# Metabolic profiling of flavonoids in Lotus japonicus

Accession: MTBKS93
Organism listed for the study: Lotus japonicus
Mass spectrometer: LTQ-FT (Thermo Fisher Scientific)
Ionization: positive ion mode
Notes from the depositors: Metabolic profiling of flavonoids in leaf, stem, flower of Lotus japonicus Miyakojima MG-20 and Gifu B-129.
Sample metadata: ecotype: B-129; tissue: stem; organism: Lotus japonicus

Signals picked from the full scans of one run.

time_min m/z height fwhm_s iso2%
24.73 205.097 9.3e4 15 -
24.74 609.280 1.9e5 94 -
24.76 453.296 7.4e4 15 -
24.79 811.417 4.7e4 744 -
24.84 766.266 1.3e5 8 9
24.86 584.158 4.1e4 9 -
25.63 883.207 1.1e5 13 14
25.65 643.150 5.0e4 8 5
25.94 499.144 3.7e4 8 -
26.10 579.149 3.8e5 10 5
26.12 627.155 2.1e5 9 5
26.13 649.137 4.2e4 10 6
26.57 789.208 4.6e4 7 12
26.67 627.155 6.6e5 8 5
26.67 649.137 7.0e4 10 7
26.67 313.578 5.5e4 8 -
26.88 741.223 1.1e5 8 8
26.91 657.166 3.8e4 11 -
26.93 439.157 6.2e4 11 -
27.15 449.108 4.2e4 61 -
27.16 741.223 1.8e5 8 10
27.16 763.205 4.5e4 8 9
27.21 883.207 4.8e4 13 16
27.35 433.134 1.8e5 9 2
27.35 657.166 1.2e5 9 6
27.35 455.116 8.3e4 9 -
27.42 368.094 4.0e4 5 -
27.42 344.134 3.9e4 9 -
27.50 368.095 6.9e4 10 -
27.52 346.113 8.2e4 10 -
27.53 597.181 2.9e5 11 4
27.53 363.140 1.0e5 12 -
27.53 619.163 4.3e4 12 -
27.53 964.268 4.1e4 9 18
27.65 611.160 3.2e5 9 6
27.65 633.142 5.2e4 9 -
27.80 795.195 1.8e5 10 9
27.80 449.108 5.5e4 10 -
27.82 773.213 1.2e6 9 9
27.82 386.607 1.1e5 7 -
27.82 386.603 4.4e4 9 -
27.83 814.987 6.3e4 8 103
27.85 476.176 1.2e5 10 -
27.85 481.132 4.7e4 10 -
27.91 579.149 1.3e5 12 4
27.95 264.144 1.2e5 13 -
27.97 414.686 4.3e4 10 -
27.97 546.254 3.7e4 10 -
27.98 810.414 1.1e5 916 -
27.98 286.126 4.7e4 13 -
28.00 549.263 4.5e4 12 -
28.11 406.164 6.9e4 57 -
28.23 406.164 7.9e4 20 -
28.23 866.332 4.3e4 9 10
28.35 902.255 3.9e4 9 17
28.35 757.218 3.8e4 8 -
28.36 924.237 4.0e4 9 14
28.58 633.142 1.5e5 10 6
28.60 1243.294 9.7e4 8 27
28.60 449.108 4.2e4 10 -
28.61 611.160 1.2e6 9 5
28.61 305.580 1.0e5 9 -
28.61 305.578 4.3e4 9 -
28.64 814.987 5.4e4 11 -
28.66 845.234 4.0e4 8 12
28.71 759.144 4.8e4 12 -
28.71 770.301 4.6e4 38 -
28.74 535.053 4.4e4 13 -
28.76 376.038 4.0e4 57 -
28.76 380.076 4.0e4 11 -
28.78 856.286 1.4e5 7 11
28.81 867.213 1.8e5 12 14
28.81 420.180 4.7e4 70 -
28.87 779.200 4.8e5 27 9
28.87 433.106 5.1e4 9 9
28.89 378.609 6.3e5 9 -
28.89 433.113 3.8e5 9 2
28.89 252.406 1.6e5 9 -
28.89 252.407 1.4e5 9 -
29.00 641.171 5.4e4 7 -
29.03 252.405 1.3e5 6 -
29.05 973.308 5.0e4 11 14
29.08 757.217 9.2e6 10 7
29.08 378.609 9.9e5 10 -
29.08 252.408 3.2e5 8 -
29.08 378.605 3.1e5 10 -
29.08 434.116 8.1e4 10 -
29.08 816.985 5.9e4 13 -
29.08 252.741 5.6e4 8 -
29.08 595.153 5.0e4 11 5
29.08 252.739 4.9e4 6 -
29.10 919.272 4.3e4 10 13
29.11 595.166 4.3e5 10 5
29.11 252.406 2.4e5 10 -
29.11 757.183 1.3e5 10 9
29.11 378.617 5.4e4 6 -
29.13 252.743 4.7e4 9 -
29.14 814.988 5.9e4 13 -
29.16 776.192 8.6e4 15 -
29.26 521.202 4.8e4 9 -
29.27 556.239 6.1e4 8 -
29.27 561.194 4.4e4 8 -
29.29 573.229 4.7e4 9 -
29.36 908.242 1.8e5 9 12
29.37 743.202 2.6e5 10 8
29.37 886.260 1.7e5 9 11
29.39 641.171 8.8e4 8 5
29.39 406.207 4.3e4 9 -
29.39 411.162 3.9e4 10 -
29.46 1155.275 6.9e4 12 28
29.46 867.212 6.9e4 11 13
29.49 365.155 1.4e5 7 -
29.51 370.111 1.0e5 11 -
29.51 749.169 3.7e4 9 12
29.59 573.229 5.0e4 9 4
29.59 520.229 4.0e4 8 -
29.61 627.155 2.0e5 9 5
29.66 886.260 5.0e5 8 12
29.66 908.242 3.3e5 10 12
29.66 443.131 4.3e4 8 -
29.84 829.239 6.1e4 8 12
29.92 465.173 1.9e5 11 2
29.92 1123.676 1.2e5 97 -
29.94 460.218 1.9e5 10 2
30.04 540.171 4.1e4 11 -
30.06 829.239 2.6e5 8 11
30.06 557.197 1.2e5 10 -
30.06 851.221 8.4e4 8 11
30.06 562.153 5.2e4 11 -
30.19 870.302 2.7e5 8 13
30.32 1096.360 4.4e4 8 21
30.32 378.118 3.9e4 10 -
30.34 557.197 1.7e5 11 3
30.34 562.153 8.4e4 11 -
30.34 540.171 3.9e4 10 -
30.49 843.255 2.0e5 8 10
30.49 865.236 1.1e5 8 12
30.56 870.302 1.0e5 7 12
30.59 884.281 1.1e5 8 12
30.59 814.987 6.0e4 31 102
30.66 873.265 4.1e4 8 15
30.69 740.116 6.3e4 6 -
30.69 1023.101 5.1e4 8 57
30.71 983.169 3.2e5 22 15
30.77 643.150 5.2e4 11 -
30.80 481.097 6.7e6 13 1
30.80 240.549 7.4e5 12 -
30.80 319.045 2.7e5 10 -
30.80 240.547 2.4e5 15 -
30.80 482.093 1.3e5 15 -
30.82 962.190 4.3e4 19 -
30.88 961.187 8.4e4 19 -
30.94 503.079 1.6e5 32 -
30.94 1015.106 6.4e4 12 -
30.94 740.618 4.8e4 11 -
30.99 757.218 3.9e4 9 14
31.01 1075.255 3.9e4 7 20
31.02 595.165 1.8e5 8 5
31.02 810.916 7.2e4 16 -
31.04 727.208 3.7e5 8 8
31.04 1123.676 9.8e4 15 -
31.04 1229.278 3.7e4 8 22
31.07 749.189 4.3e4 6 -
31.09 843.255 1.0e5 6 10
31.09 810.414 8.9e4 15 -
31.09 865.237 3.8e4 6 -
31.12 983.169 2.7e5 8 16
31.12 1015.106 6.2e4 6 18
31.12 740.116 4.8e4 6 -
31.12 1023.100 4.7e4 5 41
31.15 482.093 1.1e5 5 4
31.20 481.097 6.8e6 16 1
31.20 240.549 7.8e5 16 -
31.20 482.093 1.3e5 13 18
31.22 319.045 2.7e5 8 2
31.22 240.547 2.5e5 17 -
31.23 376.038 3.7e4 108 -
31.25 643.150 4.3e4 14 -
31.28 378.035 3.8e4 169 -
31.30 961.187 4.4e4 19 -
31.31 481.084 1.0e5 8 -
31.31 320.048 3.8e4 8 -
31.44 1113.232 1.1e5 10 20
31.47 611.160 3.6e6 10 4
31.47 305.580 3.7e5 9 -
31.47 305.578 1.4e5 10 -
31.47 612.151 1.0e5 11 -
31.47 203.721 8.3e4 8 -
31.47 203.720 8.2e4 8 -
31.47 203.722 7.5e4 9 -
31.49 1243.294 1.9e5 10 20
31.49 449.108 1.3e5 10 -
31.50 1221.313 9.5e4 9 24
31.54 634.146 4.7e4 14 -
31.55 843.255 7.8e4 11 12
31.66 480.168 1.6e5 9 4
31.68 557.197 6.5e4 8 -
31.75 727.208 5.0e4 7 -
31.78 203.720 1.1e5 5 -
31.83 203.721 2.3e5 8 -
